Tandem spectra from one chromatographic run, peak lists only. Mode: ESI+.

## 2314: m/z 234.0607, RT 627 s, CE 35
119.119   0.06
120.159   0.08
128.116   0.05
151.122   0.09
156.110   0.08
163.177   0.39
172.104   0.12
174.093   0.08
177.132   0.05
190.127   0.38
191.178   0.07
193.093   0.56
198.140   0.24
206.223   0.29
215.985   1.00
216.947   0.11
219.159   0.05
225.018   0.56

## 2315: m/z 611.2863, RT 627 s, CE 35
195.126   0.13
196.154   0.08
197.160   0.06
236.245   0.11
366.356   0.11
367.228   0.09
369.171   0.09
370.209   0.11
397.242   0.34
398.259   0.65
399.267   0.89
436.324   0.07
437.180   0.06
438.126   0.12
448.188   0.18
449.240   0.57
450.296   1.00
579.243   0.47

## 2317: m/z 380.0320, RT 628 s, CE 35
311.924   1.00

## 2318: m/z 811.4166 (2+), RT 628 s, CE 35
666.161   0.14
666.960   0.05
680.227   0.50
680.884   0.14
722.762   0.16
723.495   0.06
728.181   0.05
736.800   1.00
737.491   0.39
788.524   0.24
793.254   0.05
793.936   0.10
1065.400   0.06
1066.448   0.06
1164.547   0.10
1165.516   0.22
1166.476   0.06
1222.389   0.09

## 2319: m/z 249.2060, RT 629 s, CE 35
101.097   0.07
114.995   0.35
117.117   0.13
173.068   1.00
174.933   0.07
189.081   0.03
193.093   0.03
230.981   0.14

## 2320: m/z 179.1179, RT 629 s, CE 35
109.108   0.07
117.104   0.04
119.086   0.09
121.043   0.12
123.110   0.10
125.003   0.15
133.135   0.96
134.179   0.06
137.952   0.07
147.062   0.18
149.135   0.03
151.098   0.33
156.050   0.39
161.093   1.00
163.057   0.02
169.877   0.14

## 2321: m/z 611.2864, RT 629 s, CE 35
195.143   0.14
196.190   0.10
365.180   0.06
366.211   0.08
367.253   0.11
369.263   0.07
370.291   0.08
397.193   0.40
398.270   0.66
399.196   0.89
436.111   0.06
437.157   0.08
438.221   0.10
448.146   0.14
449.191   0.56
450.277   1.00
579.232   0.43
593.341   0.05

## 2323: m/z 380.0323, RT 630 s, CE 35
311.938   1.00

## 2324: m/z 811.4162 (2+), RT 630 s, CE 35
666.235   0.13
680.263   0.56
680.986   0.17
722.783   0.11
723.512   0.06
728.107   0.05
736.720   1.00
737.405   0.37
788.537   0.23
793.657   0.09
995.390   0.04
1065.527   0.06
1066.455   0.08
1164.463   0.07
1165.515   0.23
1166.432   0.07
1221.490   0.05
1222.529   0.07

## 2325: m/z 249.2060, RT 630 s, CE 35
101.022   0.06
115.080   0.32
117.136   0.13
173.031   1.00
175.130   0.06
189.139   0.03
193.102   0.03
203.253   0.02
231.110   0.10

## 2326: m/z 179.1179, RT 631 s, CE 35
73.045   0.03
103.074   0.05
117.020   0.03
121.157   0.06
124.997   0.05
133.098   0.91
134.136   0.08
135.038   0.05
137.060   0.10
138.004   0.16
147.021   0.27
151.044   0.53
156.149   0.40
158.041   0.25
161.170   1.00
161.959   0.06
167.099   0.07
170.014   0.16

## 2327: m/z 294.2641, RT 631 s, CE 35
173.116   0.02
249.029   1.00

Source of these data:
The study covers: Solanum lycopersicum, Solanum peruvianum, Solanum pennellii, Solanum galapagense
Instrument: LTQ-FT (Thermo Fisher Scientific)
Sample: cultivar: LA1777; organism: Solanum habrochaites; tissue: fruit
Study: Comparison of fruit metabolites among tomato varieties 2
